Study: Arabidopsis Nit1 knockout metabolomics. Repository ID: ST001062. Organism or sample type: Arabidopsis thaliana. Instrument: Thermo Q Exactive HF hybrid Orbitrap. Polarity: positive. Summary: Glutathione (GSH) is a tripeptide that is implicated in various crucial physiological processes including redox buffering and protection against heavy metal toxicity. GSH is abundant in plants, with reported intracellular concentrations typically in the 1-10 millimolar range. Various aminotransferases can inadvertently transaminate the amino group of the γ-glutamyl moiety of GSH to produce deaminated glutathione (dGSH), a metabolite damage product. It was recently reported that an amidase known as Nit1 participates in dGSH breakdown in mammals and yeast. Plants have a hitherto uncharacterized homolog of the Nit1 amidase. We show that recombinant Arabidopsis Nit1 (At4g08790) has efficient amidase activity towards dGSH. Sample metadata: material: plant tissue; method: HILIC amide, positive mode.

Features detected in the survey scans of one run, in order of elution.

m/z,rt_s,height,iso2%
214.1019,473,6.4e5,-
500.1171,473,6.1e5,-
377.0961,473,6.0e5,-
464.2874,473,2.4e6,-
484.1432,473,1.1e6,-
244.1660,473,1.1e6,-
138.0552,473,6.0e5,-
220.1183,474,1.8e6,-
292.2024,474,1.7e6,-
204.0870,474,9.3e5,-
233.1863,474,6.9e5,-
431.1853,474,5.7e5,-
248.1133,475,5.0e6,-
230.1027,475,1.9e6,-
92.0371,475,7.0e5,-
180.0691,475,1.1e6,-
161.0922,476,4.3e6,-
234.1088,476,1.3e6,-
214.0804,476,6.3e5,-
269.1842,477,4.2e6,-
136.0928,477,2.6e6,-
189.1236,477,3.8e6,-
323.1241,477,1.4e6,-
233.1127,477,5.8e5,-
212.1033,477,5.4e5,-
252.1444,478,4.1e6,-
258.1452,478,8.1e5,-
648.1423,478,2.8e6,12
144.0657,478,2.2e6,-
300.1292,478,2.0e6,-
86.0602,478,1.5e6,-
235.1113,478,1.1e6,-
303.1378,478,1.1e6,-
206.0848,478,9.4e5,-
184.0736,478,9.0e5,-
286.1765,478,8.5e5,-
365.1825,478,8.2e5,-
91.0521,478,8.0e5,-
278.1240,478,6.3e5,-
114.0551,478,5.4e5,-
332.1455,479,3.2e6,-
304.1772,479,2.8e6,-
265.0678,479,1.3e6,-
188.1282,479,8.6e5,-
337.1398,479,7.1e5,-
185.1762,479,6.2e5,-
249.0374,480,3.7e6,7
198.0876,480,1.1e6,-
357.2136,480,5.6e5,-
116.0708,480,2.1e6,-
266.1601,480,1.8e6,-
84.0445,480,1.4e6,-
170.1177,480,8.3e5,-
74.0965,481,3.3e6,-
118.0864,481,3.1e6,-
118.0652,481,1.7e6,-
132.0479,481,1.6e6,-
256.0820,481,6.8e5,-
275.1240,482,1.7e6,-
374.1661,482,1.7e6,-
148.0969,482,1.5e6,-
77.0390,482,5.4e5,-
302.1450,483,3.4e6,3
330.1762,483,2.0e6,-
205.1185,483,1.7e6,-
144.0657,483,1.2e6,10
285.1184,483,9.8e5,-
123.0653,483,9.2e5,-
265.1220,483,6.2e5,-
199.0481,483,5.7e5,-
429.0292,483,2.9e6,15
132.0657,483,2.4e6,-
408.0997,483,2.2e6,9
129.1023,483,1.7e6,-
183.0743,483,1.4e6,-
191.1215,483,8.7e5,-
312.1306,483,6.9e5,-
233.1862,483,5.9e5,-
74.0965,484,3.4e6,-
212.0227,484,7.4e5,-
258.1187,484,2.0e6,-
146.0812,484,1.9e6,-
223.0815,484,6.7e5,-
351.1266,484,6.3e5,-
286.1500,484,5.9e5,-
192.0691,485,1.8e6,-
395.1931,485,1.3e6,-
191.1029,485,2.6e6,-
134.0973,486,1.1e6,-
880.2813,486,8.2e5,-
880.0808,486,1.3e6,-
879.8803,486,1.1e6,-
879.6799,486,1.0e6,-
880.4817,486,6.0e5,-
233.0924,487,3.9e6,4
134.0974,487,2.3e6,-
159.0766,487,1.1e6,-
83.0605,487,9.3e5,-
112.0871,487,6.8e5,-
429.1332,487,6.2e5,-
